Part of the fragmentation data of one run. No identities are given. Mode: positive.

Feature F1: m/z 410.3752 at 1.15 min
strong (>30%): 162.1005 190.0780 283.1605
medium (5-30%): 134.1718 191.0643 284.1407 289.0496 391.1137
weak (<5%): 163.0458 288.2068 363.0980 390.0888 392.0927

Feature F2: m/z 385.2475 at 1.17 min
strong (>30%): 349.2336 367.2529
medium (5-30%): 177.1421 187.1342 209.1858 211.1479 213.1711 215.0645 225.1176 229.0542 239.1040 241.0951 245.0335 249.1113 253.1250 255.1494 257.1745 259.1503 261.1409 267.1392 271.1550 272.1399 273.1549 275.2169 277.2401 307.1969 309.2607 310.1519 313.2088 321.2265 327.1874 331.2299 355.2355 365.2152 365.9718 368.1868

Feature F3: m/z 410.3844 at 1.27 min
strong (>30%): 162.0943 190.0651 283.1398
medium (5-30%): 134.0962 163.1394 191.0144 284.1401 289.0680 391.1761 392.1620
weak (<5%): 135.0778 156.0403 177.1745 289.8909 336.1472 363.1165 390.1060

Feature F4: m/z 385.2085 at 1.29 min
strong (>30%): 367.2248
medium (5-30%): 183.1006 225.1075 239.1669 241.1194 243.1225 249.1039 255.1875 259.1508 271.1298 273.0958 295.1236 325.1420 327.2480 337.1304 339.1750 349.2212 355.2169 365.1307 366.0943 368.3161
weak (<5%): 213.0206 235.0867 248.2101 253.1370 265.1163 267.1193 275.1760 283.1038 294.0534 295.9548 296.2020 309.1454 312.1013 350.1684 366.2986

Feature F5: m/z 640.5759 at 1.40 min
strong (>30%): 196.0949 214.0944 427.2415
medium (5-30%): 197.0726 215.0828 315.1188 404.0999 414.1910 444.2939 462.8969 483.1462 527.2197 528.2463 577.1395 577.8995 593.4462 594.0464 597.8282 612.0349 612.3297
weak (<5%): 304.8968 426.7722 428.1834 444.8050 535.3346 549.8956 575.8726 578.9282 580.1786 592.9178 595.8643 613.2462 615.3641 622.8304 623.2272 635.9938

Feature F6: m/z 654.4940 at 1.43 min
strong (>30%): 196.0750 210.1450 214.0824 541.1906
medium (5-30%): 197.1578 200.1000 215.0541 228.1305 282.1536 427.2042 438.9279 441.2843 445.0321 481.0593 527.0089 527.3009 528.2725 542.0472 542.2896 543.7723 572.7396 581.0657 588.2095 590.9275 592.0840 597.0504 606.9681 608.1122 609.0537 617.3987 617.9556 626.3288 630.8667 632.1953 634.8645 636.2650

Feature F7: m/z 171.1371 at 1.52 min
strong (>30%): 123.0981 124.0657 130.9899 146.9021 151.0611 154.1777
medium (5-30%): 109.1113 133.0200 140.8304

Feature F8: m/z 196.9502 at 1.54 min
strong (>30%): 107.0532 133.0485 135.9282 167.9908 172.8369 176.8788 178.8968
medium (5-30%): 123.1347 127.0220 132.8335 149.0209 152.1159 166.8656 177.1669 178.0510

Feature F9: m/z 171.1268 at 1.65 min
strong (>30%): 139.0219 146.8654 151.0313 153.8652
medium (5-30%): 128.0822 128.8291 130.8647 141.1465
weak (<5%): 149.0112

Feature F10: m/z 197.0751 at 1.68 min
strong (>30%): 177.0365 178.0513
medium (5-30%): 123.9591 131.0609 136.1470 151.0531 156.8852 168.0220 169.0472 172.9670 178.9197 180.9612
weak (<5%): 137.1472 140.0204 167.0769 167.2133 179.1585

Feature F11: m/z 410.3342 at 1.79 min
strong (>30%): 162.0790 190.0340 283.1613
medium (5-30%): 134.1573 191.0565 284.1777 289.0771 391.1209
weak (<5%): 163.0677 287.1167 288.0316 312.1123 364.1251 379.1422 392.1365

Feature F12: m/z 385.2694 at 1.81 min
strong (>30%): 367.2342
medium (5-30%): 159.1658 239.1935 241.1611 242.1433 253.1585 255.1502 257.1169 259.1829 271.1510 273.2127 279.2035 307.1508 309.1859 327.2126 337.2644 339.2269 349.1632 350.2337 355.2183 365.2018 366.8748 368.0771 368.3131
weak (<5%): 199.1518 206.9596 225.1728 247.2731 265.0795 269.2120 275.1088 281.1907 293.2298 310.1147 312.0945 366.2177

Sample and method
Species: Fungi
Instrument: amaZon X
Study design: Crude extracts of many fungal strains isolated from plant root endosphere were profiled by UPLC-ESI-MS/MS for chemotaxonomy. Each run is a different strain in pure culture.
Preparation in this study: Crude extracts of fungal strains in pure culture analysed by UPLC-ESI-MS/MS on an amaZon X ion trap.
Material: crude extract of pure fungal culture
Setting: root endosphere isolate
Method: UPLC-ESI-MS/MS, amaZon X
Title: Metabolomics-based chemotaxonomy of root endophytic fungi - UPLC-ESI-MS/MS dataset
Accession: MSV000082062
